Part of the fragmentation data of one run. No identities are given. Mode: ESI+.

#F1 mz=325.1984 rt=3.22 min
strong (>30%): 325.1987
medium (5-30%): 107.0466 109.0264 131.0480 131.0823 133.1016 135.0813 137.0587 140.0504 145.1056 152.9919 159.1139 181.0497 194.0747 205.0424 233.1569 262.1693 323.1833

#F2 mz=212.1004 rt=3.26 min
strong (>30%): 105.0335 149.0591
medium (5-30%): 77.0437 81.9591 98.9764 104.9012 106.0362 107.0800 109.0617 113.0723 116.0757 118.0688 132.9293 150.0602 151.0081 194.9496
weak (<5%): 155.0436

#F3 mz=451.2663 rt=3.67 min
strong (>30%): 451.2663
medium (5-30%): 107.0868 121.1046 123.0409 167.0685 167.1055 217.1207 223.0873 245.1355 249.1451 267.1607 333.1720 335.1825 393.2204 393.2502 433.2222 435.2784 449.2512

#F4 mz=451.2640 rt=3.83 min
strong (>30%): 449.2468 451.2646
medium (5-30%): 125.0932 133.0694 151.0390 193.1188 197.1049 227.1342 235.1312 249.1496 263.1261 265.1404 267.1529 277.1348 309.1707 335.1856 393.2282 433.2518

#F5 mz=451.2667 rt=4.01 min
strong (>30%): 335.1833 393.2247 451.2636
medium (5-30%): 95.0826 111.0799 125.0950 227.1278 237.1154 245.1428 251.1198 263.0898 265.1098 268.1650 333.1865 336.1881 349.2001 377.1919 449.2526

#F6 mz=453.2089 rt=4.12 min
strong (>30%): 451.2671 453.2083
medium (5-30%): 107.0847 123.0441 143.1009 146.1125 161.0945 194.0165 206.0931 215.0316 219.1471 234.0986 251.1219 279.1513 283.1147 309.1626 433.2531 435.2080

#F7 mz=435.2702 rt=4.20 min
strong (>30%): 435.2698
medium (5-30%): 103.9346 109.0287 119.0859 125.0948 167.0684 209.1173 235.0982 279.1544 292.1932 293.1369 335.1830 348.2259 377.2299 378.2343 417.2623 433.2198 433.2555

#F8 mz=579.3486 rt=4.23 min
strong (>30%): 577.3393 579.3462
medium (5-30%): 230.1211 233.0425 233.1489 245.1414 273.1812 317.2095 325.0999 335.1914 381.2310 394.2306 437.2463 461.2581 463.2668 475.7177 481.2527 521.3040

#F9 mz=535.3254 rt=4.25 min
strong (>30%): 533.3061 535.3227
medium (5-30%): 114.0933 122.0357 123.0809 282.0905 325.1073 347.1848 351.1892 353.1900 393.2148 417.2313 419.1891 419.2405 437.2499 461.2520 477.2803 533.2225

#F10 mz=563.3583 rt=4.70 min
strong (>30%): 563.3596
medium (5-30%): 145.0251 151.0400 183.0998 195.0999 219.0971 228.1347 245.1348 277.2210 278.1376 361.1872 363.2195 367.2114 373.2349 403.2330 505.3054 545.3376 561.3374

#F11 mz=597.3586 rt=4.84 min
strong (>30%): 409.2562 595.3473 597.3602
medium (5-30%): 95.0847 139.0765 141.0941 143.1048 228.1407 265.1476 279.2114 353.2320 354.2260 355.2364 383.1707 408.2315 409.2999 410.2549 509.3278

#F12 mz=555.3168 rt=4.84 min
strong (>30%): 555.3137
medium (5-30%): 91.0525 125.0945 131.0853 145.0993 149.0981 156.1089 165.1334 171.1051 189.1147 191.1426 227.1271 251.1633 367.2071 395.2066 409.2201 539.3646 553.3236

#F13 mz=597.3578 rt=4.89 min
strong (>30%): 597.3588
medium (5-30%): 125.0938 137.0959 183.0984 205.1193 251.1271 263.1310 409.1798 423.2053 439.2303 479.2502 595.3449
weak (<5%): 167.1093 227.1259 228.1245 245.1367 324.2279 351.2174

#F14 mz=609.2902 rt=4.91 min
strong (>30%): 209.0765 609.2883
medium (5-30%): 111.0800 125.0970 137.0963 140.1116 189.1152 191.1065 211.0941 227.1297 245.1362 248.1359 329.1725 421.1849 423.2000 424.1996 606.4018 607.3226

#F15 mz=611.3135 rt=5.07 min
strong (>30%): 423.2003 611.3074
medium (5-30%): 125.0938 211.0919 213.1152 225.1106 227.1217 228.1251 235.1328 245.1339 326.1496 424.1992 437.2120 438.2120 440.2415 451.2763 480.2199 609.3716

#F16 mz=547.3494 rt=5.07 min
strong (>30%): 105.0686 109.0996 135.1255 137.0944 143.1072 177.1283 189.1175 277.2251 371.2460 391.2053 407.2585 431.2878 449.2860 455.3484 473.2542 492.3198 529.2403 545.3463

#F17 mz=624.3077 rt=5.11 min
strong (>30%): 435.1987 622.0295 624.3068
medium (5-30%): 123.0817 151.1111 209.0790 211.0927 227.1276 285.9527 331.9532 351.9602 393.9697 437.2143 438.2186 540.0099 558.0157 621.3538 621.4021

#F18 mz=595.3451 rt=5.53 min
strong (>30%): 595.3442
medium (5-30%): 141.1060 191.1081 193.1259 209.1154 211.0941 213.1109 223.1342 227.1316 283.1520 353.1962 407.0512 407.2439 409.2212 435.2352 441.1993 593.3196 593.3655

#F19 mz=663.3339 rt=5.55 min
strong (>30%): 663.3356
medium (5-30%): 107.0870 184.0761 189.1112 227.1303 249.1107 250.1145 437.2153 438.2178 475.2311 476.2345 661.3890
weak (<5%): 125.0941 131.0846 228.1293 399.2368 477.2393 661.4333

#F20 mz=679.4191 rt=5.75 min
strong (>30%): 677.3726
medium (5-30%): 125.0954 159.0788 184.0737 209.1135 212.1456 223.1273 225.1344 335.2170 341.2086 387.2344 395.2053 396.1967 401.2258 515.3159 516.3268 676.4284 677.5634

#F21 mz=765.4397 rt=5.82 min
strong (>30%): 765.4409
medium (5-30%): 109.0994 184.0750 189.1133 211.0737 227.1293 245.1342 269.1903 281.1050 333.2733 348.1189 349.2000 437.2148 505.3024 521.3447 577.3314 591.3572 763.4367

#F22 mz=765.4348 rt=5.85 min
strong (>30%): 227.1257 763.4240 765.4329
medium (5-30%): 125.0591 181.1301 184.0743 211.0914 251.2007 323.1458 343.2344 351.2111 437.2158 575.3090 577.3214 578.3369 635.7758 665.3561 763.3661

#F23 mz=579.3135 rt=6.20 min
strong (>30%): 209.0802 577.3313 579.3129
medium (5-30%): 109.1022 123.0828 125.0949 127.1138 169.0882 178.1367 227.1231 247.2115 253.1553 301.1404 327.6832 391.2083 393.2259 481.2675 576.3155

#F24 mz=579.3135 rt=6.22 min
strong (>30%): 391.2083 577.3418 579.3120
medium (5-30%): 98.0986 154.0725 171.1028 175.0930 181.0829 209.0754 211.0965 227.1261 363.2337 370.2317 371.2370 407.2430 435.1973 576.3212 576.3801

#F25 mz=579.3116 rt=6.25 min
strong (>30%): 579.3130
medium (5-30%): 97.0638 123.0465 173.1327 201.1344 211.0956 227.1260 275.1376 277.1829 297.1841 335.1755 353.2012 354.1909 369.2265 391.2107 477.0386 577.3328 577.3783

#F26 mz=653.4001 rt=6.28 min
strong (>30%): 653.4017
medium (5-30%): 93.0683 97.0579 113.0595 151.1107 184.0740 189.1147 242.2794 245.1370 301.1934 305.1868 365.2247 431.2831 465.3005 635.3862 650.4257 651.4100 651.4257

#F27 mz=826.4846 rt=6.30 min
strong (>30%): 227.1282 245.1391 313.2746 483.3668
medium (5-30%): 125.0948 143.1050 184.0738 189.1119 228.1294 239.2367 246.1392 314.2781 315.2805 399.2933 479.2880 484.3703 823.4324
weak (<5%): 534.3142

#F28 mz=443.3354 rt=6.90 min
strong (>30%): 443.3352
medium (5-30%): 99.0477 108.0515 119.0557 127.1033 135.1175 137.0946 163.0723 173.1149 175.0961 191.1383 191.1786 197.1137 211.0083 218.1316 229.1920 235.0995 302.2390

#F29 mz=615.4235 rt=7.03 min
strong (>30%): 615.4212
medium (5-30%): 107.0869 125.0988 161.1309 179.1084 191.1459 221.1370 221.2160 231.1407 253.2159 281.1373 289.2160 317.1649 323.1788 331.1934 335.1737 345.2064 360.2501

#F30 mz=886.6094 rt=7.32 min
strong (>30%): 283.2642
medium (5-30%): 93.0664 284.2685 285.2716 521.4087 855.0271 884.5111 884.5688
weak (<5%): 87.0436 137.0589 311.2929 314.1779 409.2990 507.4227 869.5822 886.6219

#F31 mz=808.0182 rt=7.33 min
strong (>30%): 184.0743 311.2955
medium (5-30%): 122.0623 133.0887 137.1226 173.1333 199.0954 251.0500 265.1448 287.1506 312.2993 313.2820 409.2200 441.2748 615.4320 805.5186 805.9888 806.5086

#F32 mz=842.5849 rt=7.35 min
strong (>30%): 283.2637
medium (5-30%): 105.0674 133.0841 140.0695 143.0835 167.1087 173.0624 177.1310 184.0710 195.1018 227.1282 284.2673 291.2015 369.2296 437.3551 810.9945 839.5352 842.5885

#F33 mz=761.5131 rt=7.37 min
strong (>30%): 311.2947 312.3053 759.4869
medium (5-30%): 89.0624 133.0868 139.1160 184.0723 237.1526 242.1220 286.1893 377.2915 405.1849 417.3030 445.2867 461.2830 504.3340 509.2295 562.4734

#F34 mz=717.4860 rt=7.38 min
strong (>30%): 311.2953 715.4635
medium (5-30%): 184.0737 189.1150 211.0978 227.1273 245.1340 312.2969 313.2729 319.1839 393.2217 401.2219 417.2233 419.2199 441.2910 455.3813 681.4620 715.3865

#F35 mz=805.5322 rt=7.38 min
strong (>30%): 184.0721 283.2640 284.2646 311.2932 803.5059 805.5385
medium (5-30%): 123.0697 133.0849 149.1322 151.1104 175.0960 189.1024 245.1340 285.2716 312.2992 437.3340 599.3571 802.5848

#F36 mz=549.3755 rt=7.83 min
strong (>30%): 549.3737
medium (5-30%): 81.0651 93.0701 105.0727 114.0893 123.1138 196.1026 211.8043 227.2002 237.1131 249.1379 253.1395 267.1294 305.1016 311.3004 339.2885 415.3087 547.3574

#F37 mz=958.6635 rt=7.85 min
strong (>30%): 311.2939
medium (5-30%): 111.0426 177.1115 243.1194 287.1512 312.2983 958.6702
weak (<5%): 111.1181 125.0573 129.0604 137.0644 142.9409 173.0797 227.1737 533.3752

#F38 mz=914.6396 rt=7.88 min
strong (>30%): 311.2939 312.2964
medium (5-30%): 133.0856 139.1118 177.1149 195.1236 304.1356 313.3014 349.1189 403.4551 501.3511 539.3442 631.3490 881.4998 912.6118 914.6300
weak (<5%): 189.1237 356.3824

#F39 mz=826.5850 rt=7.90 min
strong (>30%): 311.2929
medium (5-30%): 111.0446 133.0852 187.1518 227.1241 259.1469 312.2991 809.5585 823.5138 823.5732
weak (<5%): 111.1177 148.0130 184.0708 356.2200 395.2128 437.3386 824.5139

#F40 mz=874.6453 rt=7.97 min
strong (>30%): 311.2939
medium (5-30%): 100.0474 133.0864 215.1712 227.1283 239.1535 280.2610 312.2970 413.2156 445.3653 448.3053 463.3345 484.3840 505.3533 573.3627 871.5685 872.5586 872.6125

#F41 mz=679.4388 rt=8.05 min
strong (>30%): 679.4397
medium (5-30%): 184.0718 211.0947 227.1257 423.2010 491.3384 495.2650 496.2723 505.3479 551.3302 607.3941 677.4605
weak (<5%): 151.1089 177.1153 311.2946 424.2043 493.3412 506.3537

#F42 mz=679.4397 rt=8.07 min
strong (>30%): 679.4393
medium (5-30%): 125.0980 147.1182 209.0795 211.0937 213.1131 227.1306 423.1991 425.2342 455.3810 491.3338 495.2671 505.3499 551.3303 607.3905 608.3953 676.4483 677.4518

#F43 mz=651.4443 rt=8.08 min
strong (>30%): 651.4437
medium (5-30%): 189.1126 211.0979 219.1356 227.1331 239.2371 395.2049 463.3365 477.3510 505.3557 649.4320
weak (<5%): 121.1026 198.0849 201.1376 267.1278 455.3738 491.3309 506.3503

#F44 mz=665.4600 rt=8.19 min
strong (>30%): 665.4601
medium (5-30%): 184.0740 211.0942 409.2201 455.3733 477.3550 505.3499 663.4666
weak (<5%): 125.0954 183.0992 227.1265 239.2390 410.2246 478.3563 495.2674 496.2711 506.3530 607.3898

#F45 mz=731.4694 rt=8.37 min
strong (>30%): 731.4703
medium (5-30%): 227.1266 249.1100 475.2280 505.3481 543.3660
weak (<5%): 139.0749 163.1102 167.1071 219.0970 221.1178 250.1117 311.2868 476.2330 521.3736 544.3677 728.9886 729.4805

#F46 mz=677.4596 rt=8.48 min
strong (>30%): 677.4607
medium (5-30%): 171.1006 184.0675 227.1272 237.0771 239.0961 355.2123 361.2379 419.2369 421.2182 422.2219 489.3596 495.2687 505.3509 551.3234 607.3863 674.4666 675.4682

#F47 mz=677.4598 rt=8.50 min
strong (>30%): 677.4609
medium (5-30%): 163.0748 175.0960 189.1119 211.0946 227.1306 261.1448 355.2094 373.2227 419.2399 421.2208 489.3554 495.2658 505.3510 535.3881 674.4716 674.5140 675.4851

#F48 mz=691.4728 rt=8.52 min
strong (>30%): 689.4592 691.4733
medium (5-30%): 125.0937 209.1151 211.0942 227.1261 417.3240 435.2368 436.2361 503.3707 505.3466 506.3513 654.4774
weak (<5%): 267.1570 407.2399 415.2289 416.2292 688.4731

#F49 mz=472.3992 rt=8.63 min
strong (>30%): 215.1036
medium (5-30%): 105.0734 113.0620 119.0878 123.0853 123.1096 123.1449 125.1241 129.0731 133.1019 139.0754 165.0620 194.1140 216.1088 218.9206 357.2742 437.3595 449.2757

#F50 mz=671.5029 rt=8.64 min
strong (>30%): 189.1122 317.1736 359.2238 417.2257
medium (5-30%): 143.1060 153.0896 215.1455 221.1557 223.1358 279.1641 289.1425 306.2093 313.2721 377.2332 418.2278 515.3745 669.4307 669.4855

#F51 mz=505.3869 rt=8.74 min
strong (>30%): 505.3854
medium (5-30%): 503.2779
weak (<5%): 95.0480 133.0881 148.0691 151.1308 233.2132 267.1656 291.1209 421.3251 502.3492 503.3636

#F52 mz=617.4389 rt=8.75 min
strong (>30%): 333.1672 617.4383
medium (5-30%): 331.1536 334.1693 361.1984 615.4208 615.4631
weak (<5%): 123.0807 133.0994 265.1018 291.1983 315.1574 332.1577 335.1813 335.2423 389.2306 393.3531 411.3561

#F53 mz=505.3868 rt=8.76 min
strong (>30%): 505.3850
medium (5-30%): 147.1133
weak (<5%): 123.0826 124.0880 135.1196 146.1150 149.0982 221.1210 227.1313 235.0657 263.1992 345.0193 411.3250 503.2700 503.3317 503.4109

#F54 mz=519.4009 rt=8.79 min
strong (>30%): 235.1310 519.4035
medium (5-30%): 93.0700 95.0440 105.0727 123.0413 152.0698 153.0955 181.0860 185.1497 208.1712 233.1137 236.1345 248.1112 261.1465 281.1415 389.2266 517.3909

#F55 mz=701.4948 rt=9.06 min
strong (>30%): 417.2240 701.4958
medium (5-30%): 123.0807 124.0866 147.1157 191.1102 227.1265 233.0754 387.2552 415.2096 416.2134 418.2299 419.2436 629.4803 643.4295 698.4540 699.4820 699.6602

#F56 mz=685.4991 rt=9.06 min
strong (>30%): 361.2362 399.2163 401.2302 402.2380 403.2468 685.5024
medium (5-30%): 227.1259 247.1647 309.2753 343.2247 403.2106 405.2243 427.2444 429.2675 429.3348 649.5015 682.4745 683.4789

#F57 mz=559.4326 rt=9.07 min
strong (>30%): 275.1612
medium (5-30%): 261.1451 276.1650 559.4326

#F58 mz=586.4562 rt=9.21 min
strong (>30%): 209.1155 301.1790 305.1750
medium (5-30%): 93.0706 109.0666 139.0749 147.0418 167.1084 191.1102 249.1134 275.1274 277.1403 302.1830 303.1614 303.1913 304.1578 329.2108 586.4478

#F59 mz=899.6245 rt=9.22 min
strong (>30%): 87.0446 117.0911 203.1295 227.2032 283.2655 488.3266 896.6501 897.6702 899.6292
medium (5-30%): 191.1023 215.1486 255.2356 261.1454 261.1701 561.3412 645.3979 895.6502 895.7137

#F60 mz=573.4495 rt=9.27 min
strong (>30%): 261.1465 573.4465
medium (5-30%): 262.1516 275.1615 289.1791 317.2121 513.3895
weak (<5%): 255.1177 263.1533 276.1644

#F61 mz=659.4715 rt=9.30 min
strong (>30%): 193.1198 225.0730 249.1099 309.2775 319.1879 345.2036 345.2398 346.2426 359.2279 375.2138 375.2473 389.2370 401.2320 403.2478 546.3767 656.4845 657.5059
medium (5-30%): 590.4515

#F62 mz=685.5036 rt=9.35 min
strong (>30%): 401.2291 685.5026
medium (5-30%): 317.1740 375.2572 377.2330 399.2119 402.2335 403.2499 682.5678 683.4845
weak (<5%): 151.1090 163.1057 249.1099 291.1552 345.2074 359.0271

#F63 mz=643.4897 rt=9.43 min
strong (>30%): 293.1726 359.2196 361.2366 362.2433 387.2517 641.4706 643.4859
medium (5-30%): 149.0954 153.0923 161.1326 167.1059 195.1037 317.1747 319.1865 335.1846 362.2141 388.2553 641.9381

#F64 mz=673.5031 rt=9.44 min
strong (>30%): 283.2631 361.2357 389.2315 671.5104 673.5028
medium (5-30%): 311.3004 319.1851 331.1465 333.1685 359.2215 361.2003 362.2341 386.2449 387.2149 390.2341 391.2470 670.4725 670.5214

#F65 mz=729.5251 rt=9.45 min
strong (>30%): 729.5261
medium (5-30%): 257.1248 279.1212 307.1907 309.2791 311.2917 317.1609 383.2146 385.2365 391.2424 417.2221 419.2391 443.2427 445.2518 470.2953 473.2868 726.5329 727.5089

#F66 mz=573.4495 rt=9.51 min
strong (>30%): 233.1150
medium (5-30%): 227.2008 234.1193 251.1234 261.1436 291.1912 571.4368 573.4487
weak (<5%): 263.1574

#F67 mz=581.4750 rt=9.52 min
strong (>30%): 581.4746
medium (5-30%): 79.0575 107.0870 133.0812 151.1134 160.1181 161.1352 189.0916 193.1587 221.1124 262.2574 267.1590 303.3133 313.2219 395.3716 520.5753 551.2258 579.4178

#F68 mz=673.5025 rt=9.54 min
strong (>30%): 283.2619 389.2325 673.5016
medium (5-30%): 227.1286 284.2669 333.1667 345.2069 359.2186 361.1982 361.2378 371.2417 385.2353 386.2399 387.2173 390.2327 415.2740 629.4765 671.5038

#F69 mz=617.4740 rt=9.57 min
strong (>30%): 305.1735 617.4720
medium (5-30%): 138.0569 175.0961 227.2000 245.1871 255.2324 277.1417 283.2633 306.1720 317.1720 319.1900 320.1910 353.2016 375.1768 615.4634 615.5441 615.5771

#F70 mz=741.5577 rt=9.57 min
strong (>30%): 401.2318 741.5609
medium (5-30%): 151.1136 153.0926 167.1074 193.1219 205.1226 261.1454 262.1457 311.2970 320.1108 359.2210 402.2326 403.2346 411.3592 427.2530 739.5313 739.5779

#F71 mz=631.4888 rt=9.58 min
strong (>30%): 319.1883
medium (5-30%): 283.2641 284.2716 317.1721 320.1915 345.2054 347.2189 375.2450 629.4720 629.5545 631.4883
weak (<5%): 307.1871 318.1672 472.3829

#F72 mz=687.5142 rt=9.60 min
strong (>30%): 377.2285 401.2325 403.2466 685.5026 687.5155
medium (5-30%): 311.2968 319.1791 345.2000 359.2198 361.1919 361.2330 362.2451 375.2179 375.2482 389.2316 399.2124 404.2502 685.4397

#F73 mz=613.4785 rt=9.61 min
strong (>30%): 301.1760 302.1781
medium (5-30%): 125.0214 135.1118 136.1005 137.1317 138.0754 149.0981 181.0859 186.1086 304.1566 305.1691 313.1650 329.2059 331.2193 359.2507 411.3561 613.4790

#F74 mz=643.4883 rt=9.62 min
strong (>30%): 317.1718 643.4869
medium (5-30%): 125.0970 177.1335 277.1761 315.1593 318.1761 329.2432 333.2079 345.2426 359.2218 360.2267 361.2352 515.3276 573.4491 641.4706 641.9266
weak (<5%): 92.8704

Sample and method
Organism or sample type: Homo sapiens
Instrument: maXis
Method: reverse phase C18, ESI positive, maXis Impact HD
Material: face skin swab
Treatment: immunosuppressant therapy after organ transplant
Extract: methanol 100%
Clinical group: transplant recipients, chronic illness
Side: Left
Time: lab visit
Project: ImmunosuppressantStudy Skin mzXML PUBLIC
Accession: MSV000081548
